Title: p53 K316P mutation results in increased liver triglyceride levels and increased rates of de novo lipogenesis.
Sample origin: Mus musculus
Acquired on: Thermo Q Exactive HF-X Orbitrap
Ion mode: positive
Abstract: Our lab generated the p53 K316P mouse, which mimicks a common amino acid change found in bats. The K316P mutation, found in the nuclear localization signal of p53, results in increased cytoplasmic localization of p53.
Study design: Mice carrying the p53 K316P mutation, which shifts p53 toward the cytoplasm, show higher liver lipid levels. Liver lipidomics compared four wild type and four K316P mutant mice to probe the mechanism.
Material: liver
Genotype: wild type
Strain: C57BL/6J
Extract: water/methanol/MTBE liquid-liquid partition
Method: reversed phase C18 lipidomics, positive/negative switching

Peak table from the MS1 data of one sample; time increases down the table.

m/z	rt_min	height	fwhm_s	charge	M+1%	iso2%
250.2531	12.71	2.7e6	5	-	-	-
395.3524	12.71	2.7e6	7	-	-	-
944.7405	12.71	2.3e6	19	-	-	-
813.5500	12.71	1.2e6	23	-	-	-
607.5667	12.73	2.2e7	8	1	43	10
647.5592	12.73	1.3e7	10	1	44	10
620.7070	12.73	7.2e6	5	1	47	-
648.6300	12.73	4.0e6	8	1	43	-
862.6929	12.73	1.9e6	21	-	-	-
688.6234	12.73	1.8e6	8	-	-	-
760.6459	12.73	1.7e6	7	-	-	-
635.6535	12.73	1.7e6	7	-	-	-
663.5330	12.73	1.3e6	5	-	-	-
1353.3544	12.73	1.3e6	8	1	104	78
652.5385	12.73	1.2e6	23	-	-	-
565.5201	12.73	1.1e6	12	-	-	-
910.7520	12.73	9.6e5	19	-	-	-
740.5230	12.73	8.9e5	21	-	-	-
932.7869	12.73	8.7e5	8	-	-	-
929.7587	12.73	8.0e5	8	-	-	-
872.7116	12.75	1.4e7	8	1	52	16
633.5827	12.75	8.8e6	10	1	47	12
341.3054	12.75	6.0e6	11	1	23	-
339.2897	12.75	5.6e6	10	1	21	-
808.7030	12.75	5.4e6	5	1	64	-
605.5498	12.75	4.9e6	10	1	46	-
964.7404	12.75	4.8e6	12	1	79	-
919.6789	12.75	4.2e6	19	1	76	-
631.5642	12.75	3.0e6	8	1	37	-
646.6504	12.75	2.4e6	7	-	-	-
826.7160	12.75	2.1e6	7	1	63	-
698.6676	12.75	2.1e6	7	1	47	-
591.5708	12.75	1.8e6	5	-	-	-
655.5684	12.75	1.1e6	23	-	-	-
653.5507	12.75	9.6e5	7	-	-	-
946.7539	12.75	9.3e5	11	1	84	-
626.5227	12.75	8.2e5	10	-	-	-
914.7239	12.78	1.4e7	21	-	-	-
673.5751	12.78	9.9e6	7	-	-	-
628.5374	12.78	5.8e6	17	-	-	-
936.7667	12.78	5.0e6	15	1	66	-
725.6063	12.78	4.9e6	6	1	46	-
369.3369	12.78	4.2e6	7	-	-	-
467.4100	12.78	4.0e6	8	1	32	-
668.6197	12.78	3.9e6	7	1	46	-
720.6511	12.78	3.2e6	7	1	53	-
686.6184	12.78	2.7e6	18	-	-	-
962.7802	12.78	2.4e6	12	1	50	-
423.3838	12.78	2.3e6	6	-	-	-
642.6047	12.78	1.8e6	8	-	-	-
935.6537	12.78	1.7e6	19	1	70	-
893.6639	12.78	1.7e6	8	-	-	-
705.5433	12.78	1.7e6	17	-	-	-
308.2949	12.78	1.7e6	11	-	-	-
912.7120	12.78	1.6e6	17	-	-	-
907.7734	12.78	1.5e6	33	1	51	-
1032.8008	12.78	1.4e6	6	-	-	-
957.6958	12.78	1.3e6	15	1	54	-
440.3818	12.78	1.1e6	7	-	-	-
521.4573	12.78	1.1e6	16	-	-	-
689.5700	12.80	6.4e6	21	1	53	-
608.6343	12.80	3.9e6	6	-	-	-
905.7575	12.80	1.9e6	37	1	82	-
751.5626	12.80	7.1e5	10	-	-	-
1054.2984	12.82	5.4e6	7	1	101	87
337.2738	12.82	5.1e6	8	-	-	-
870.7577	12.82	1.1e6	7	-	-	-
465.3943	12.82	1.1e6	6	-	-	-
699.5911	12.85	9.9e6	7	1	42	-
659.5953	12.85	8.2e6	6	-	-	-
694.6349	12.85	6.3e6	6	1	45	-
397.3678	12.85	5.8e6	6	-	-	-
715.5882	12.85	5.1e6	16	1	53	-
888.7085	12.85	4.7e6	14	1	73	-
741.6033	12.85	4.3e6	7	1	51	-
898.7235	12.85	4.2e6	4	1	61	-
1128.8528	12.85	3.5e6	7	1	73	-
995.7103	12.85	3.4e6	8	1	77	-
1011.6839	12.85	1.8e6	6	1	68	-
922.7527	12.85	1.4e6	11	-	-	-
1466.9850	12.85	1.1e6	6	-	-	-
990.7548	12.87	1.9e7	8	1	75	-
638.6443	12.87	1.1e7	7	1	44	-
710.6292	12.87	1.0e7	16	1	47	-
736.6450	12.87	7.9e6	10	1	52	-
1040.7702	12.87	7.3e6	5	1	73	-
411.3470	12.87	6.6e6	16	1	28	-
961.6689	12.87	6.1e6	8	1	76	-
720.6857	12.87	6.0e6	7	1	43	-
911.6529	12.87	4.9e6	21	1	58	-
762.6604	12.87	4.1e6	18	1	53	-
658.6501	12.87	3.6e6	6	-	-	-
874.6996	12.87	3.5e6	16	-	-	-
690.6760	12.87	3.2e6	7	-	-	-
437.3624	12.87	2.8e6	11	-	-	-
760.6788	12.87	2.2e6	5	-	-	-
836.5443	12.87	1.6e6	34	-	-	-
491.4098	12.87	1.5e6	16	-	-	-
645.4879	12.89	2.7e7	6	1	47	-
603.4408	12.89	2.4e7	6	1	43	-
777.6179	12.89	2.4e7	6	1	67	21
535.3782	12.89	2.0e7	6	1	45	-
671.5036	12.89	2.0e7	6	-	-	-
945.6949	12.89	1.6e7	8	1	67	-
577.4251	12.89	1.6e7	6	1	39	-
467.3156	12.89	1.5e7	6	1	30	-
659.5032	12.89	1.4e7	6	1	60	-
763.6022	12.89	1.3e7	6	1	51	-
840.6864	12.89	1.3e7	6	1	63	-
591.4409	12.89	1.2e7	6	1	42	-
509.3628	12.89	1.1e7	6	1	38	-
699.5349	12.89	1.1e7	6	1	47	-
739.5659	12.89	9.8e6	6	1	51	-
896.7449	12.89	9.8e6	7	1	81	-
599.5547	12.89	9.0e6	6	1	48	-
882.7304	12.89	8.8e6	6	1	79	33
523.3786	12.89	8.7e6	6	-	-	-
237.1121	12.89	8.6e6	6	-	-	-
399.2530	12.89	8.6e6	6	-	-	-
545.5082	12.89	8.5e6	6	1	49	-
441.2998	12.89	8.5e6	6	1	26	-
839.6614	12.89	8.1e6	6	-	-	-
727.5649	12.89	8.0e6	6	1	44	-
455.3156	12.89	7.8e6	6	-	-	-
854.7039	12.89	6.4e6	7	1	55	-
685.5185	12.89	5.9e6	6	1	57	-
331.1902	12.89	5.3e6	6	-	-	-
617.4564	12.89	5.3e6	6	-	-	-
575.4096	12.89	5.1e6	6	-	-	-
682.6706	12.89	4.7e6	6	1	51	-
477.4457	12.89	4.7e6	6	-	-	-
373.2373	12.89	4.5e6	6	-	-	-
589.4248	12.89	4.4e6	6	-	-	-
611.5562	12.89	4.2e6	6	-	-	-
521.3627	12.89	4.2e6	6	-	-	-
263.1278	12.89	4.1e6	6	-	-	-
507.3475	12.89	4.0e6	7	-	-	-
631.4718	12.89	4.0e6	6	-	-	-
643.4719	12.89	3.9e6	6	-	-	-
481.3314	12.89	3.8e6	6	-	-	-
657.4880	12.89	3.8e6	6	-	-	-
869.7180	12.89	3.7e6	8	-	-	-
549.3944	12.89	3.7e6	6	-	-	-
725.5500	12.89	3.6e6	6	-	-	-
251.1277	12.89	3.5e6	6	-	-	-
387.2529	12.89	3.4e6	6	-	-	-
495.3470	12.89	3.3e6	6	-	-	-
563.4091	12.89	3.2e6	6	-	-	-
868.7184	12.89	3.1e6	7	-	-	-
231.1015	12.89	3.1e6	6	-	-	-
219.1015	12.89	3.0e6	6	-	-	-
235.0964	12.89	2.7e6	6	-	-	-
327.3045	12.89	2.7e6	6	-	-	-
395.3671	12.89	2.7e6	6	-	-	-
585.5394	12.89	2.6e6	6	-	-	-
439.2844	12.89	2.6e6	6	-	-	-
862.7494	12.89	2.2e6	8	1	70	-
830.6620	12.89	2.0e6	7	-	-	-
1087.7981	12.89	1.6e6	30	-	-	-
790.5356	12.89	1.1e6	33	-	-	-
1463.9747	12.89	1.1e6	8	-	-	-
934.7485	12.89	1.0e6	14	-	-	-
383.3311	12.89	9.8e5	14	-	-	-
864.7080	12.92	1.9e7	22	1	66	-
788.6751	12.92	8.8e6	22	1	49	16
793.6321	12.92	3.0e6	19	1	51	-
867.7074	12.92	2.9e6	10	-	-	-
589.4830	12.92	2.1e6	37	-	-	-
689.6417	12.92	2.0e6	6	-	-	-
885.6372	12.92	1.7e6	19	1	65	-
965.8014	12.92	1.4e6	12	-	-	-
619.3110	12.92	1.3e6	32	-	-	-
770.5618	12.92	9.3e5	30	-	-	-
602.6236	12.94	1.9e7	7	1	47	-
688.6003	12.94	1.7e7	7	1	55	-
282.2791	12.94	1.5e7	10	1	19	-
1467.2483	12.94	1.4e7	7	1	117	59
893.7219	12.94	1.3e7	10	1	58	-
737.7490	12.94	1.1e7	5	1	46	-
915.7273	12.94	8.3e6	19	-	-	-
751.7649	12.94	7.0e6	10	1	66	-
656.6531	12.94	6.6e6	5	-	-	-
368.3888	12.94	5.9e6	7	-	-	-
591.4986	12.94	3.8e6	8	-	-	-
252.2685	12.94	3.7e6	5	-	-	-
764.5728	12.94	1.6e6	33	-	-	-
326.3782	12.94	1.4e6	79	-	-	-
888.7651	12.96	1.5e7	10	1	53	-
895.6788	12.96	1.4e7	18	1	62	-
869.6635	12.96	6.7e6	16	1	57	-
871.7361	12.96	4.0e6	12	-	-	-
1339.2039	12.96	2.5e6	5	-	-	-
898.7539	12.96	2.3e6	11	-	-	-
909.6933	12.96	2.3e6	10	-	-	-
1428.3706	12.96	1.6e6	5	-	-	-
1203.8602	12.96	8.5e5	5	-	-	-
684.6138	12.98	1.4e7	21	1	51	-
914.7806	12.98	9.3e6	11	1	59	25
579.5346	12.98	6.9e6	11	1	41	-
712.6817	12.98	5.7e6	7	1	46	-
615.4984	12.98	5.5e6	12	1	44	-
920.7436	12.98	4.6e6	11	-	-	-
1395.9346	12.98	3.5e6	10	1	75	-
662.6446	12.98	3.1e6	7	-	-	-
1086.7953	12.98	2.1e6	33	-	-	-
517.4257	12.98	1.7e6	8	-	-	-
409.3313	12.98	1.7e6	15	-	-	-
935.7101	12.98	1.3e6	7	-	-	-
619.4723	13.01	7.4e6	12	1	46	-
812.6126	13.01	2.3e6	28	-	-	-
820.6549	13.01	2.0e6	8	-	-	-
388.3940	13.01	1.3e6	48	-	-	-
924.7704	13.01	1.3e6	11	-	-	-
1412.9590	13.01	1.3e6	8	1	93	-
1130.8562	13.01	1.2e6	5	-	-	-
1016.7704	13.03	1.8e7	7	1	68	-
1421.9492	13.03	1.7e7	8	1	88	-
987.6846	13.03	1.6e7	7	1	66	-
814.6936	13.03	1.3e7	20	-	-	-
1438.9756	13.03	6.3e6	11	1	98	-
1042.7868	13.03	4.3e6	5	1	82	-
1443.9299	13.03	4.0e6	10	1	91	-
669.4885	13.03	3.9e6	7	-	-	-
1021.7269	13.03	2.5e6	5	-	-	-
883.7783	13.03	2.1e6	5	-	-	-
636.7017	13.03	2.1e6	5	-	-	-
1036.8336	13.03	1.7e6	8	-	-	-
1050.8497	13.03	1.7e6	8	-	-	-
959.7941	13.03	1.1e6	7	-	-	-
332.3310	13.03	1.1e6	18	-	-	-
741.6795	13.03	1.1e6	11	-	-	-
1469.9451	13.05	2.2e7	8	1	89	99
1488.9929	13.05	6.0e6	10	1	90	-
1491.9198	13.05	4.8e6	7	1	102	-
873.7738	13.05	2.5e6	91	-	-	-
1513.9126	13.05	2.3e6	14	-	-	-
892.7936	13.05	1.9e6	7	-	-	-
1485.9170	13.05	1.4e6	11	-	-	-
655.5666	13.05	1.4e6	8	-	-	-
465.3941	13.05	9.3e5	7	-	-	-
646.6495	13.07	2.4e7	12	1	49	-
686.6439	13.07	4.8e6	5	-	-	-
664.6595	13.07	3.5e6	14	1	51	-
750.6607	13.07	3.0e6	10	1	72	-
861.6363	13.07	2.8e6	14	-	-	-
724.6449	13.07	2.8e6	8	-	-	-
886.7488	13.07	2.4e6	5	-	-	-
776.6758	13.07	1.9e6	14	1	70	-
903.8197	13.07	1.9e6	37	-	-	-
857.7554	13.07	1.8e6	37	-	-	-
544.4440	13.07	1.3e6	16	-	-	-
755.6167	13.07	1.2e6	7	-	-	-
846.7545	13.07	1.2e6	7	-	-	-
882.7328	13.10	2.4e7	7	1	66	25
1519.9594	13.10	1.9e7	7	1	91	52
937.6685	13.10	1.7e7	12	1	63	-
569.4563	13.10	1.4e7	15	1	44	-
923.7042	13.10	1.1e7	18	-	-	-
1128.3159	13.10	1.0e7	7	1	110	-
635.6525	13.10	9.7e6	5	-	-	-
704.6910	13.10	6.8e6	7	1	54	-
1541.9387	13.10	4.6e6	7	1	97	-
1000.8330	13.10	3.7e6	11	1	59	-
678.6756	13.10	2.7e6	10	-	-	-
340.3939	13.10	2.4e6	84	-	-	-
994.3309	13.10	2.2e6	5	-	-	-
910.7448	13.10	2.2e6	12	1	76	-
936.8055	13.10	2.0e6	8	-	-	-
698.6278	13.10	2.0e6	15	-	-	-
1156.3300	13.10	1.9e6	5	-	-	-
958.7888	13.10	1.9e6	15	-	-	-
802.6908	13.10	1.9e6	22	-	-	-
1104.8008	13.10	1.4e6	14	-	-	-
696.6861	13.12	5.8e6	8	1	58	-
986.8203	13.12	2.7e6	16	-	-	-
913.6680	13.14	2.2e7	10	1	60	24
849.6968	13.14	1.8e7	16	1	68	21
845.6627	13.14	1.1e7	14	1	58	25
1012.8351	13.14	7.2e6	8	1	65	-
1026.8484	13.14	7.0e6	10	1	85	-
938.7778	13.14	6.8e6	8	1	48	-
1184.8412	13.14	5.2e6	104	-	-	-
1435.9656	13.14	4.6e6	7	1	94	55
984.8044	13.14	3.8e6	13	1	56	-
1815.4946	13.14	3.3e6	5	-	-	-
429.3190	13.14	1.7e6	22	-	-	-
813.5477	13.14	1.5e6	14	-	-	-
613.4825	13.14	1.3e6	12	-	-	-
1186.8471	13.14	1.3e6	16	-	-	-
473.3449	13.14	1.1e6	11	-	-	-
1500.9947	13.17	2.6e7	11	1	53	-
1013.6997	13.17	2.3e7	5	1	71	35
975.7424	13.17	2.2e7	7	1	65	25
213.1637	13.17	1.1e7	7	-	-	-
887.6516	13.17	9.6e6	11	1	59	25
695.5027	13.17	9.5e6	7	1	53	-
1522.9755	13.17	5.4e6	12	1	117	-
201.1637	13.17	4.5e6	7	-	-	-
823.6814	13.17	4.2e6	15	1	74	-
227.1793	13.17	3.3e6	5	-	-	-
553.4969	13.17	2.9e6	5	-	-	-
1076.8629	13.17	2.4e6	5	-	-	-
862.6413	13.17	2.2e6	14	-	-	-
628.6391	13.17	2.0e6	10	-	-	-
857.7033	13.17	1.7e6	10	-	-	-
657.5856	13.17	1.2e6	15	-	-	-
522.5977	13.17	1.0e6	45	-	-	-
876.7152	13.19	2.6e7	23	-	-	-
1518.0275	13.19	9.4e6	12	-	-	-
1371.9314	13.19	4.0e6	5	1	77	-
543.4411	13.19	3.0e6	19	-	-	-
1504.3857	13.19	1.2e6	5	-	-	-
312.3623	13.19	1.0e6	18	-	-	-
1495.9594	13.21	2.2e7	7	1	95	-
1414.9764	13.21	1.4e7	7	1	67	38
874.7256	13.21	1.3e7	5	-	-	-
648.7375	13.21	1.2e7	5	1	40	-
973.7232	13.21	1.1e7	8	1	70	-
1018.7851	13.21	1.1e7	9	1	91	-
1156.8863	13.21	6.2e6	5	1	78	32
936.7616	13.21	6.0e6	9	1	72	-
676.6613	13.21	4.1e6	8	1	55	-
977.8363	13.21	3.6e6	15	-	-	-
726.6952	13.21	3.0e6	7	-	-	-
848.7706	13.21	1.5e6	46	-	-	-
495.4411	13.23	1.0e7	9	1	33	-
878.7233	13.23	8.5e6	11	-	-	-
1419.9293	13.23	8.3e6	7	1	81	-
523.4724	13.23	5.8e6	8	-	-	-
661.6124	13.23	4.7e6	7	1	59	-
549.4883	13.23	4.1e6	22	1	44	-
967.8183	13.23	4.0e6	5	-	-	-
813.6861	13.23	2.8e6	19	-	-	-
828.7086	13.23	2.7e6	22	-	-	-
712.6451	13.26	2.2e7	8	1	50	11
467.4095	13.26	9.8e6	8	-	-	-
941.8039	13.26	7.2e6	5	-	-	-
439.3784	13.26	6.5e6	11	1	28	-
593.4569	13.26	5.3e6	8	-	-	-
465.3943	13.26	3.8e6	9	-	-	-
914.7240	13.26	3.6e6	5	-	-	-
636.6647	13.26	3.5e6	5	-	-	-
873.4641	13.26	3.1e6	5	-	-	-
369.3518	13.26	2.0e6	42	-	-	-
559.4726	13.26	1.9e6	12	-	-	-
586.4917	13.26	1.7e6	13	-	-	-
762.5951	13.26	1.2e6	22	-	-	-
1487.9364	13.28	2.1e7	8	1	106	59
764.6769	13.28	1.9e7	9	1	57	16
738.6603	13.28	1.4e7	8	1	47	-
881.7438	13.28	1.2e7	24	-	-	-
1551.0976	13.28	8.7e6	8	1	96	46
1431.9759	13.28	6.1e6	7	1	64	40
493.4256	13.28	5.6e6	11	1	44	-
1187.7469	13.28	5.6e6	7	1	71	-
1169.7417	13.28	5.6e6	7	1	74	-
491.4094	13.28	4.8e6	7	-	-	-
1509.0523	13.28	4.8e6	7	1	94	-
1537.0839	13.28	4.7e6	8	1	110	75
319.2631	13.28	2.8e6	4	-	-	-
1502.8990	13.28	2.6e6	9	1	108	-
833.4722	13.28	2.6e6	5	-	-	-
863.7097	13.28	2.0e6	11	-	-	-
567.4415	13.28	1.8e6	23	-	-	-
930.7536	13.30	1.9e7	8	1	82	-
591.4982	13.30	5.4e6	9	1	38	-
875.7896	13.30	3.3e6	107	-	-	-
718.7064	13.30	3.1e6	5	-	-	-
687.6286	13.30	2.9e6	9	-	-	-
902.8166	13.30	2.8e6	51	-	-	-
788.8963	13.30	2.7e6	8	-	-	-
1202.8637	13.30	1.9e6	57	-	-	-
864.7628	13.30	1.8e6	15	-	-	-
890.7805	13.32	1.7e7	8	1	57	-
519.4407	13.32	1.3e7	8	1	45	-
617.5133	13.32	8.2e6	8	-	-	-
960.7997	13.32	7.6e6	11	-	-	-
916.7953	13.32	7.1e6	9	1	90	-
978.7611	13.32	6.5e6	5	-	-	-
697.5173	13.32	5.2e6	5	-	-	-
1044.7995	13.32	4.1e6	7	1	65	-
666.6754	13.32	4.0e6	5	-	-	-
900.8006	13.32	3.7e6	48	1	52	-
648.6647	13.32	3.5e6	5	-	-	-
1011.8216	13.32	2.4e6	9	-	-	-
1015.7165	13.32	2.2e6	5	-	-	-
877.8041	13.32	2.1e6	45	-	-	-
813.6183	13.32	1.6e6	16	-	-	-
1202.3361	13.35	1.2e7	7	1	119	-
989.7003	13.35	1.2e7	7	1	57	31
671.5031	13.35	1.1e7	7	1	57	-
1038.8470	13.35	5.1e6	7	-	-	-
955.7589	13.35	5.0e6	5	-	-	-
799.6793	13.35	4.3e6	8	1	65	-
980.7691	13.35	3.3e6	8	-	-	-
639.4994	13.35	1.6e6	5	-	-	-
790.6922	13.37	2.2e7	13	1	55	22
973.7260	13.37	1.7e7	8	1	73	-
521.4572	13.37	1.1e7	7	1	36	-
660.6651	13.37	1.0e7	8	-	-	-
